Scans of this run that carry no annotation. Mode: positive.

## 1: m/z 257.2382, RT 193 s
[255.086:43]
[219.208:50]
[215.202:46]
[195.186:33]
[181.156:41]
[145.118:49]
[139.114:59]
[135.114:45]
[131.102:46]
[129.087:54]
[117.091:100]
[111.115:33]
[109.102:48]
[103.074:67]

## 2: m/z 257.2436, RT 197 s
[257.246:100]
[219.210:16]
[215.199:23]
[201.179:8]
[187.168:16]
[173.152:14]
[167.141:10]
[149.130:10]
[125.092:12]
[121.098:13]
[117.089:17]
[109.098:12]
[103.076:23]
[101.059:8]

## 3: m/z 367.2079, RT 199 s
[367.206:77]
[365.196:28]
[365.137:100]
[350.188:9]
[332.227:9]
[311.187:9]
[307.156:10]
[306.244:8]
[293.128:9]
[251.128:27]
[235.235:9]
[175.152:8]
[144.144:9]
[109.063:9]

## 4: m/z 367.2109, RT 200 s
[367.207:100]
[365.192:22]
[365.136:92]
[321.127:10]
[285.287:12]
[269.177:9]
[262.107:9]
[251.122:24]
[246.141:10]
[206.907:9]
[182.073:11]
[149.140:10]
[149.098:11]
[124.050:9]

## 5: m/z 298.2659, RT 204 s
[279.134:7]
[275.256:20]
[258.251:25]
[257.246:100]
[240.234:5]
[239.234:16]
[211.075:9]
[193.095:5]
[141.966:5]
[123.095:5]
[117.090:8]
[109.099:7]
[103.071:8]
[96.085:5]

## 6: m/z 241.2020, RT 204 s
[241.202:100]
[239.234:23]
[239.121:13]
[221.222:9]
[205.120:13]
[201.105:12]
[200.086:8]
[182.164:8]
[161.095:10]
[137.129:8]
[123.114:18]
[119.050:9]
[109.100:48]
[95.084:35]

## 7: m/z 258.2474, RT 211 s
[258.249:100]
[239.235:12]
[239.170:13]
[237.221:16]
[219.211:14]
[215.202:18]
[210.142:13]
[201.182:15]
[199.159:14]
[197.052:12]
[191.174:18]
[111.079:15]
[101.060:12]
[95.086:13]

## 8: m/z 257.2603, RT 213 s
[237.219:63]
[219.204:40]
[201.186:48]
[195.131:31]
[167.140:44]
[145.121:100]
[138.044:31]
[135.113:44]
[131.104:49]
[125.094:43]
[117.089:67]
[109.100:46]
[103.074:65]
[97.105:31]

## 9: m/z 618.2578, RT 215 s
[618.261:100]
[616.341:15]
[614.752:14]
[596.486:14]
[573.920:15]
[391.987:14]
[337.104:20]
[246.917:14]
[223.140:14]
[196.149:14]
[196.051:13]
[170.045:13]
[140.032:13]
[98.973:14]

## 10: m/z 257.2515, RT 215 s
[237.220:54]
[219.203:48]
[201.184:40]
[187.163:59]
[178.100:29]
[159.135:70]
[153.127:29]
[149.130:46]
[137.130:32]
[135.118:70]
[121.098:52]
[107.082:35]
[103.075:100]
[95.087:50]

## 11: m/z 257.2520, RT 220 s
[219.206:50]
[215.196:70]
[210.105:36]
[196.174:37]
[187.168:97]
[173.153:96]
[164.073:37]
[163.146:57]
[160.115:40]
[159.135:100]
[145.120:46]
[121.101:39]
[111.117:36]
[109.096:37]

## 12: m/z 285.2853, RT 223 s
[283.149:96]
[247.234:86]
[247.084:69]
[237.072:63]
[215.206:55]
[187.168:71]
[167.144:59]
[163.145:100]
[149.130:65]
[145.121:80]
[139.109:55]
[131.104:98]
[122.104:55]
[103.077:84]

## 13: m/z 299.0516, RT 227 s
[299.052:50]
[297.054:43]
[276.252:9]
[275.258:16]
[258.251:16]
[257.247:100]
[240.238:8]
[239.234:22]
[237.095:7]
[187.165:6]
[160.972:8]
[123.117:10]
[123.000:6]
[95.082:6]

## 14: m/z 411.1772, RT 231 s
[409.253:7]
[391.189:5]
[311.129:5]
[301.144:5]
[269.161:6]
[232.087:6]
[218.084:23]
[217.082:100]
[192.024:5]
[191.105:5]
[167.106:5]
[155.061:5]
[149.098:6]
[127.075:5]

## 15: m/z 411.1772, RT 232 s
[400.674:3]
[387.168:3]
[331.086:3]
[288.986:3]
[244.068:3]
[236.136:3]
[223.086:3]
[218.086:11]
[217.082:100]
[192.060:3]
[169.095:3]
[156.072:3]
[154.089:3]
[121.035:4]

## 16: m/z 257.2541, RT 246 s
[239.130:27]
[201.180:24]
[164.075:22]
[163.075:100]
[145.123:24]
[139.112:24]
[135.119:21]
[131.106:22]
[123.042:22]
[121.099:22]
[117.090:41]
[105.031:40]
[103.075:41]
[95.085:19]

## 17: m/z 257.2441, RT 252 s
[257.246:100]
[215.199:10]
[188.171:8]
[173.152:8]
[163.149:8]
[163.073:16]
[145.124:10]
[139.112:11]
[125.097:11]
[117.090:17]
[115.075:14]
[109.101:8]
[103.075:10]
[95.083:8]

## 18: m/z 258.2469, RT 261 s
[258.248:74]
[219.217:38]
[216.183:38]
[215.202:40]
[202.090:34]
[163.072:32]
[145.118:32]
[139.112:47]
[137.090:32]
[125.094:51]
[111.115:34]
[109.102:37]
[103.073:100]
[97.100:32]

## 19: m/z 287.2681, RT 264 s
[287.268:53]
[285.279:15]
[270.239:25]
[240.234:5]
[227.217:16]
[226.215:100]
[187.168:5]
[169.113:3]
[158.126:3]
[149.132:5]
[117.090:9]
[111.002:4]
[103.072:8]
[98.071:3]

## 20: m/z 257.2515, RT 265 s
[215.190:37]
[187.168:82]
[180.133:35]
[171.139:35]
[145.119:97]
[131.104:49]
[125.095:66]
[117.090:91]
[115.073:32]
[109.098:53]
[105.031:34]
[103.074:81]
[95.084:38]
[91.053:100]

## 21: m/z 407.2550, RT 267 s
[407.250:100]
[405.260:12]
[405.225:7]
[389.240:14]
[323.224:6]
[266.100:7]
[227.128:6]
[217.142:6]
[165.137:8]
[161.102:6]
[139.049:12]
[132.081:8]
[121.096:6]
[95.062:6]

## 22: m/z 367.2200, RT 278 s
[367.225:39]
[365.288:9]
[365.231:11]
[365.135:100]
[349.213:12]
[329.241:9]
[307.153:9]
[306.202:8]
[241.077:10]
[140.975:8]
[121.039:8]
[116.060:8]
[115.052:9]
[93.042:9]

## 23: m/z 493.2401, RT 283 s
[493.240:100]
[491.289:9]
[491.253:12]
[477.286:8]
[473.272:8]
[455.255:8]
[427.215:8]
[354.240:8]
[327.202:8]
[311.190:8]
[285.279:11]
[239.149:8]
[128.983:7]
[122.069:9]

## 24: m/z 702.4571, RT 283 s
[702.458:7]
[700.319:6]
[699.364:7]
[317.286:19]
[316.283:100]
[298.270:28]
[281.266:7]
[280.264:33]
[278.245:10]
[265.993:5]
[262.248:6]
[260.239:8]
[250.252:7]
[111.071:5]

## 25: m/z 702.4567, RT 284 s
[702.456:5]
[629.064:6]
[317.283:21]
[316.283:100]
[299.274:6]
[298.273:11]
[280.265:23]
[278.247:9]
[260.238:6]
[250.258:11]
[233.136:5]
[199.123:5]
[197.253:5]
[183.099:5]

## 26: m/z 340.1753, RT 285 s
[338.264:8]
[338.104:9]
[317.309:4]
[289.175:5]
[201.110:15]
[196.104:4]
[195.098:6]
[179.097:5]
[178.093:25]
[177.090:100]
[163.073:13]
[139.069:6]
[106.038:4]
[105.033:19]

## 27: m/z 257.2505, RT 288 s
[237.221:62]
[219.215:68]
[215.199:84]
[187.166:58]
[181.164:86]
[163.073:78]
[141.039:54]
[139.111:82]
[121.097:52]
[117.090:100]
[111.079:82]
[103.074:80]
[97.100:52]
[97.062:88]

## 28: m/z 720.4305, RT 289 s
[706.039:10]
[655.262:12]
[455.127:14]
[435.160:13]
[434.158:41]
[433.144:78]
[404.104:18]
[403.100:60]
[326.076:12]
[291.153:11]
[289.291:40]
[288.289:100]
[211.025:12]
[168.104:11]

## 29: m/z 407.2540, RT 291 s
[407.251:100]
[390.238:8]
[389.241:15]
[365.190:8]
[354.801:9]
[267.148:9]
[233.160:7]
[229.191:7]
[221.152:8]
[212.026:8]
[139.049:8]
[129.089:8]
[122.032:7]
[121.040:23]

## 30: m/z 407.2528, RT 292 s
[407.252:100]
[405.262:6]
[405.209:8]
[390.243:10]
[389.242:20]
[339.174:5]
[301.247:5]
[241.154:7]
[178.092:6]
[169.087:5]
[169.023:5]
[121.039:21]
[109.069:5]
[101.057:10]

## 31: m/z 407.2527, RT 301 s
[407.252:100]
[405.231:7]
[390.244:14]
[389.241:13]
[387.243:6]
[317.128:6]
[311.110:6]
[267.217:6]
[251.016:7]
[211.149:6]
[211.120:6]
[155.177:6]
[122.045:6]
[121.038:24]

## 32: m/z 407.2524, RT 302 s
[407.252:100]
[405.267:6]
[405.215:6]
[390.238:9]
[389.242:27]
[373.274:9]
[363.247:6]
[361.881:6]
[216.177:6]
[205.083:6]
[135.114:6]
[121.039:15]
[117.089:8]
[93.046:11]

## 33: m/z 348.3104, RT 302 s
[348.309:100]
[346.200:12]
[346.089:9]
[331.305:15]
[330.297:26]
[317.252:10]
[312.284:14]
[287.127:11]
[262.960:9]
[256.256:10]
[224.061:9]
[151.091:9]
[134.063:9]
[109.098:9]

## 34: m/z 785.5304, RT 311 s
[437.195:2]
[373.330:4]
[372.330:22]
[371.325:86]
[269.265:16]
[268.263:100]

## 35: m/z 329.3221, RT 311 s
[305.305:5]
[304.293:8]
[296.240:7]
[286.280:22]
[269.265:22]
[268.261:100]
[202.953:5]
[198.223:5]
[195.135:5]
[166.166:5]
[158.038:6]
[153.094:5]
[149.058:15]
[123.110:6]

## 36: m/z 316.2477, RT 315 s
[314.335:44]
[301.219:50]
[282.214:40]
[281.209:81]
[279.230:32]
[277.251:35]
[212.228:34]
[163.070:100]
[149.059:84]
[141.161:44]
[109.096:29]
[106.049:81]
[105.034:62]
[95.086:37]

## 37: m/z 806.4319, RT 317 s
[608.741:3]
[455.276:3]
[418.189:13]
[417.186:100]
[413.243:3]
[412.229:3]
[337.177:3]
[307.149:3]
[187.094:3]
[177.090:11]
[123.077:3]
[123.044:4]
[105.069:3]
[105.039:3]

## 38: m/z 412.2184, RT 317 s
[395.363:7]
[392.239:4]
[377.194:6]
[377.152:5]
[374.196:5]
[273.168:12]
[212.048:5]
[201.110:13]
[178.094:10]
[177.090:100]
[133.102:4]
[111.042:4]
[109.069:4]
[105.032:16]

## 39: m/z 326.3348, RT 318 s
[326.338:46]
[307.184:9]
[304.290:16]
[303.291:37]
[286.281:24]
[285.277:100]
[268.265:11]
[267.266:10]
[243.222:12]
[209.112:7]
[160.140:8]
[150.139:7]
[119.085:7]
[117.086:7]

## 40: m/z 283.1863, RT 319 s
[283.188:70]
[267.269:49]
[264.270:43]
[252.263:100]
[233.212:43]
[229.214:87]
[201.184:51]
[181.155:43]
[150.146:49]
[149.130:42]
[139.116:42]
[135.116:45]
[117.089:62]
[111.115:47]

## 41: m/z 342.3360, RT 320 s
[342.335:100]
[334.652:3]
[325.201:5]
[308.288:3]
[307.189:8]
[306.129:3]
[288.220:3]
[278.285:3]
[260.169:3]
[209.118:4]
[163.076:13]
[120.100:4]
[105.030:5]
[102.090:3]

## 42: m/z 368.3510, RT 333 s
[368.351:100]
[366.260:10]
[366.135:6]
[351.264:6]
[348.251:14]
[297.672:5]
[285.267:5]
[215.184:6]
[174.132:5]
[149.130:6]
[147.076:6]
[133.097:6]
[130.051:5]
[129.066:6]

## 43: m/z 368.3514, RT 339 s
[368.351:100]
[366.223:7]
[366.139:11]
[349.226:7]
[282.273:5]
[269.128:7]
[247.168:5]
[205.077:5]
[189.159:7]
[165.119:6]
[123.113:6]
[123.084:6]
[106.048:8]
[97.064:5]

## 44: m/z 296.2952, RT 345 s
[296.293:100]
[276.203:6]
[275.257:27]
[258.247:17]
[257.247:91]
[253.102:6]
[239.236:20]
[237.169:5]
[219.206:9]
[201.178:8]
[151.148:6]
[135.114:7]
[97.103:5]
[95.085:7]

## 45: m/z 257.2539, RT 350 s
[255.232:59]
[239.197:31]
[238.226:53]
[237.219:100]
[232.205:29]
[220.210:100]
[219.206:69]
[145.119:38]
[139.111:48]
[129.091:43]
[125.094:32]
[121.104:38]
[115.075:28]
[97.072:28]

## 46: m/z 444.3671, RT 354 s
[444.365:100]
[429.380:7]
[429.325:6]
[398.167:7]
[370.371:6]
[305.180:7]
[284.026:7]
[271.239:8]
[245.200:7]
[224.964:7]
[209.117:7]
[190.128:6]
[166.086:6]
[121.104:7]

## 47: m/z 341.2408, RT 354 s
[341.245:3]
[321.188:3]
[239.001:3]
[231.218:2]
[210.064:3]
[199.069:2]
[187.073:2]
[164.077:9]
[163.074:100]
[161.097:3]
[123.115:3]
[106.037:6]
[105.032:51]
[96.087:2]

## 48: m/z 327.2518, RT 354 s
[327.250:23]
[311.314:11]
[310.309:28]
[303.287:41]
[286.280:22]
[285.276:100]
[267.268:23]
[239.231:12]
[139.114:18]
[123.120:11]
[121.101:10]
[117.053:39]
[109.102:11]
[95.085:11]

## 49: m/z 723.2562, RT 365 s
[721.472:15]
[721.380:6]
[445.117:5]
[428.100:4]
[384.106:5]
[383.109:9]
[382.114:23]
[381.109:100]
[365.133:5]
[313.224:4]
[268.164:4]
[189.088:4]
[163.073:5]
[107.084:4]

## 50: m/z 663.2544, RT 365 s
[591.514:7]
[456.100:8]
[387.132:7]
[366.138:33]
[365.134:100]
[339.181:9]
[320.251:7]
[301.182:7]
[207.110:7]
[207.064:7]
[196.048:6]
[188.110:6]
[163.076:10]
[105.031:13]

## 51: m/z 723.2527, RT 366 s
[721.473:19]
[655.780:9]
[565.347:10]
[514.257:11]
[491.260:9]
[467.945:9]
[383.110:18]
[382.111:28]
[381.108:100]
[297.093:9]
[258.162:9]
[177.096:10]
[105.033:16]
[97.066:9]

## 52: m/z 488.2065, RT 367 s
[471.349:10]
[457.167:13]
[450.314:10]
[427.112:9]
[385.119:14]
[338.042:27]
[318.141:13]
[317.131:100]
[275.079:30]
[257.982:8]
[226.084:8]
[189.104:8]
[163.074:18]
[105.032:19]

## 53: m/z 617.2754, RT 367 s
[615.340:37]
[602.336:44]
[601.326:100]
[579.304:34]
[444.229:27]
[378.195:49]
[377.210:41]
[362.113:33]
[325.119:28]
[317.135:30]
[273.166:46]
[177.091:35]
[105.034:60]
[101.061:61]

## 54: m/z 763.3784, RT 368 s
[439.457:3]
[437.086:3]
[435.086:4]
[423.301:4]
[423.233:5]
[422.234:22]
[421.232:100]
[366.131:4]
[365.135:16]
[321.138:5]
[284.337:4]
[221.054:5]
[163.074:3]
[146.981:6]

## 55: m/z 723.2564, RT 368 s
[678.353:4]
[384.108:4]
[383.110:14]
[382.110:28]
[381.108:100]
[379.248:6]
[377.218:4]
[365.131:10]
[347.266:4]
[337.214:4]
[333.203:4]
[195.060:4]
[114.102:4]
[105.033:6]

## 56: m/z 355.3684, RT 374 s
[355.367:100]
[353.355:12]
[338.334:17]
[333.119:8]
[331.307:9]
[325.327:15]
[324.326:32]
[308.118:7]
[307.138:7]
[296.291:8]
[245.225:9]
[214.106:9]
[109.100:6]
[107.070:13]

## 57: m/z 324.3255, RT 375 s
[324.324:100]
[322.241:8]
[322.192:5]
[308.230:5]
[304.184:5]
[303.291:13]
[285.276:37]
[284.173:5]
[267.266:8]
[263.196:5]
[219.207:5]
[201.097:5]
[153.126:5]
[117.095:5]

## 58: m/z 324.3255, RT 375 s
[324.324:100]
[322.241:8]
[304.184:16]
[303.285:9]
[293.167:12]
[286.279:8]
[285.275:57]
[267.268:9]
[255.171:7]
[166.089:7]
[164.114:7]
[149.025:7]
[111.120:9]
[97.100:11]

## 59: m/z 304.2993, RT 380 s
[304.299:100]
[285.290:5]
[285.243:7]
[271.203:4]
[256.186:4]
[227.128:4]
[220.173:5]
[207.167:4]
[205.160:4]
[141.166:4]
[113.068:5]
[111.117:7]
[109.101:6]
[95.084:4]

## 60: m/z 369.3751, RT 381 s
[367.242:4]
[346.219:5]
[345.210:8]
[329.201:5]
[327.193:6]
[325.328:15]
[324.324:100]
[285.156:4]
[213.060:4]
[161.095:4]
[150.166:4]
[134.115:4]
[109.101:7]
[95.083:6]

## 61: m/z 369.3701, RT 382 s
[338.134:4]
[327.195:5]
[326.332:4]
[325.327:30]
[324.324:100]
[277.063:3]
[267.266:3]
[259.202:4]
[179.033:3]
[158.902:3]
[139.079:5]
[111.117:3]
[111.079:4]
[107.051:5]

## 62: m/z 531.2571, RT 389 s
[531.255:100]
[529.345:16]
[528.342:5]
[521.877:4]
[437.279:4]
[427.303:7]
[413.267:6]
[383.280:5]
[275.189:5]
[245.144:5]
[232.127:4]
[227.127:8]
[142.935:5]
[133.083:4]

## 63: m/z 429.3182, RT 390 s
[429.315:100]
[413.370:6]
[411.245:6]
[370.304:6]
[369.299:7]
[324.329:15]
[311.288:7]
[297.186:11]
[229.110:6]
[179.179:8]
[177.116:6]
[165.094:6]
[155.095:6]
[133.081:6]

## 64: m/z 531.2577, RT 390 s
[531.255:100]
[529.348:11]
[497.349:3]
[452.390:3]
[439.260:3]
[427.305:7]
[413.264:3]
[411.306:3]
[363.243:3]
[319.223:3]
[263.163:4]
[247.128:3]
[227.129:3]
[142.937:3]

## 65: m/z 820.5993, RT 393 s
[820.598:100]
[818.458:4]
[817.463:5]
[804.576:7]
[803.569:10]
[746.482:4]
[575.300:4]
[540.402:6]
[428.148:4]
[304.298:5]
[214.921:4]
[155.122:4]
[133.084:5]
[125.064:4]

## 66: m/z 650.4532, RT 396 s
[650.451:100]
[647.498:7]
[646.489:6]
[383.226:6]
[369.228:8]
[365.131:7]
[338.098:6]
[337.104:9]
[306.125:7]
[304.267:6]
[283.262:6]
[260.904:7]
[259.262:9]
[183.115:7]

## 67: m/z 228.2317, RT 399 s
[228.231:100]
[208.147:10]
[187.952:7]
[184.120:8]
[181.947:10]
[167.136:8]
[163.941:11]
[153.126:12]
[149.134:7]
[148.058:7]
[143.970:7]
[139.116:7]
[135.114:8]
[109.098:11]

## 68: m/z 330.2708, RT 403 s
[312.261:19]
[311.257:78]
[238.227:13]
[237.220:100]
[220.208:18]
[219.209:83]
[185.151:12]
[149.059:11]
[137.130:22]
[135.114:11]
[123.116:21]
[121.101:23]
[107.082:12]
[95.085:13]

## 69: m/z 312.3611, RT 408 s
[312.361:100]
[297.206:2]
[295.238:2]
[275.156:2]
[271.259:3]
[239.235:4]
[199.139:2]
[155.184:2]
[149.056:7]
[141.022:3]
[135.042:2]
[109.101:2]
[107.086:2]
[95.085:4]

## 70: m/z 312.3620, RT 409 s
[312.361:100]
[310.304:2]
[303.144:1]
[297.258:1]
[241.151:1]
[199.100:1]
[188.015:1]
[184.136:2]
[183.169:1]
[149.058:3]
[141.128:1]
[135.043:4]
[118.071:2]
[105.033:2]

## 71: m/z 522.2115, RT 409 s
[522.216:100]
[509.401:43]
[489.357:28]
[327.200:35]
[267.235:21]
[177.087:21]
[157.100:17]
[147.113:22]
[143.104:20]
[137.097:14]
[133.102:17]
[133.084:23]
[131.087:15]
[122.100:14]

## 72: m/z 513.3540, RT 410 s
[513.351:68]
[511.330:7]
[495.350:7]
[495.313:7]
[493.854:6]
[455.316:9]
[453.340:6]
[397.268:7]
[377.192:21]
[227.195:6]
[177.090:100]
[143.015:10]
[123.041:9]
[105.033:22]

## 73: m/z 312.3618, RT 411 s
[312.360:100]
[293.253:2]
[274.962:2]
[251.229:2]
[238.190:2]
[209.134:2]
[164.152:2]
[159.117:2]
[151.108:2]
[149.059:2]
[136.049:2]
[135.059:2]
[107.082:2]
[105.034:2]

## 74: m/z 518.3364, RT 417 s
[515.355:12]
[443.337:6]
[439.384:8]
[438.376:29]
[422.355:30]
[421.350:100]
[282.251:6]
[281.246:8]
[271.265:9]
[239.146:7]
[177.090:7]
[143.014:9]
[133.085:8]
[127.147:6]

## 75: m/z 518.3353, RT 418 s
[516.359:6]
[515.362:11]
[443.331:7]
[439.378:13]
[438.378:31]
[423.358:5]
[422.353:16]
[421.403:6]
[421.349:100]
[406.261:5]
[329.213:5]
[281.248:11]
[271.262:5]
[130.125:4]

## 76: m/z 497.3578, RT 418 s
[497.354:100]
[495.347:14]
[479.341:14]
[421.351:20]
[304.188:15]
[303.181:16]
[297.010:9]
[285.177:14]
[267.160:16]
[239.149:17]
[207.158:9]
[193.124:9]
[188.126:9]
[149.139:9]

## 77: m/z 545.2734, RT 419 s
[545.272:100]
[543.326:5]
[542.495:4]
[511.364:4]
[467.386:4]
[466.403:7]
[465.373:6]
[465.310:4]
[425.316:4]
[273.183:4]
[183.139:3]
[142.936:5]
[137.097:4]
[107.083:6]

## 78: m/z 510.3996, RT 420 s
[496.358:10]
[493.373:15]
[465.386:12]
[397.270:16]
[327.198:10]
[269.249:11]
[256.234:16]
[255.231:100]
[222.122:10]
[209.153:10]
[177.162:12]
[177.111:11]
[161.130:13]
[95.085:14]

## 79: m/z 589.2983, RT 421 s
[589.298:100]
[554.707:7]
[512.374:7]
[510.429:10]
[509.338:7]
[485.343:10]
[469.344:8]
[314.146:6]
[265.092:6]
[221.071:9]
[151.037:6]
[149.049:6]
[145.016:6]
[142.935:13]

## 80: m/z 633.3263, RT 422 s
[633.324:100]
[631.445:6]
[631.407:4]
[622.933:4]
[529.366:5]
[514.382:5]
[513.376:18]
[334.237:4]
[309.127:3]
[265.102:4]
[239.086:7]
[210.118:3]
[195.062:4]
[142.933:5]

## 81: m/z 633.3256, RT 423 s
[633.324:100]
[631.410:4]
[623.433:5]
[554.433:4]
[553.435:5]
[529.366:4]
[513.375:16]
[378.271:4]
[377.268:3]
[311.244:6]
[265.103:4]
[239.085:4]
[177.116:4]
[133.082:4]

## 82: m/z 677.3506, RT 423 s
[677.352:100]
[675.462:9]
[573.391:4]
[558.401:11]
[557.399:23]
[513.377:4]
[485.289:4]
[397.292:4]
[378.257:4]
[377.261:5]
[365.141:7]
[337.203:5]
[327.131:4]
[142.934:5]

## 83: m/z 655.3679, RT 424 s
[604.900:8]
[577.412:9]
[576.415:47]
[575.410:100]
[573.472:8]
[572.465:10]
[531.383:10]
[483.366:10]
[455.297:10]
[411.209:7]
[388.248:7]
[321.191:11]
[210.099:7]
[115.113:7]

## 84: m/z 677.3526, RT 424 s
[677.351:100]
[674.451:5]
[597.456:9]
[581.389:5]
[576.418:5]
[558.402:14]
[557.398:24]
[377.262:10]
[365.135:13]
[337.101:7]
[317.939:5]
[239.084:6]
[195.131:5]
[142.938:7]

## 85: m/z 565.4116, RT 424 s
[565.408:100]
[559.877:13]
[557.394:28]
[556.898:19]
[528.854:9]
[516.866:10]
[365.137:10]
[327.752:10]
[193.117:9]
[177.114:15]
[133.082:17]
[124.082:12]
[117.091:11]
[115.092:10]

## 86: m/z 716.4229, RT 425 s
[635.413:6]
[621.442:11]
[620.441:30]
[619.439:100]
[601.424:7]
[520.026:5]
[504.162:5]
[377.266:7]
[371.242:6]
[312.313:6]
[295.836:5]
[199.117:5]
[192.984:5]
[133.088:5]

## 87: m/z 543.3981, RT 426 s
[543.396:100]
[541.384:8]
[537.862:9]
[537.343:8]
[535.380:26]
[534.882:27]
[527.397:7]
[519.498:8]
[503.484:6]
[492.355:6]
[484.379:7]
[313.216:8]
[124.078:6]
[102.065:6]

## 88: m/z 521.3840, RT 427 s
[521.384:100]
[519.350:10]
[515.846:30]
[515.348:14]
[513.870:18]
[513.372:41]
[512.872:48]
[503.334:8]
[377.212:9]
[243.159:8]
[223.149:9]
[173.092:7]
[133.085:14]
[124.076:8]

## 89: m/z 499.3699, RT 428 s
[499.368:100]
[497.358:49]
[493.837:11]
[493.330:14]
[491.869:10]
[491.358:24]
[490.856:75]
[465.364:8]
[395.237:10]
[265.170:12]
[210.113:8]
[177.086:10]
[133.084:10]
[109.100:9]

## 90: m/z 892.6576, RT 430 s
[892.655:100]
[890.570:2]
[876.636:2]
[875.629:7]
[639.290:3]
[513.350:3]
[427.214:2]
[385.140:2]
[347.262:2]
[323.111:2]
[285.270:2]
[241.256:2]
[133.087:5]
[131.073:2]

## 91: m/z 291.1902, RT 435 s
[193.200:3]
[180.074:12]
[179.068:45]
[163.065:4]
[162.061:9]
[161.059:100]
[135.114:3]
[133.064:22]
[129.944:3]
[118.040:11]
[115.964:2]
[109.064:2]
[103.054:9]
[93.027:2]

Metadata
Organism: Homo sapiens
Acquired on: maXis
Sample: material: skin swab
Data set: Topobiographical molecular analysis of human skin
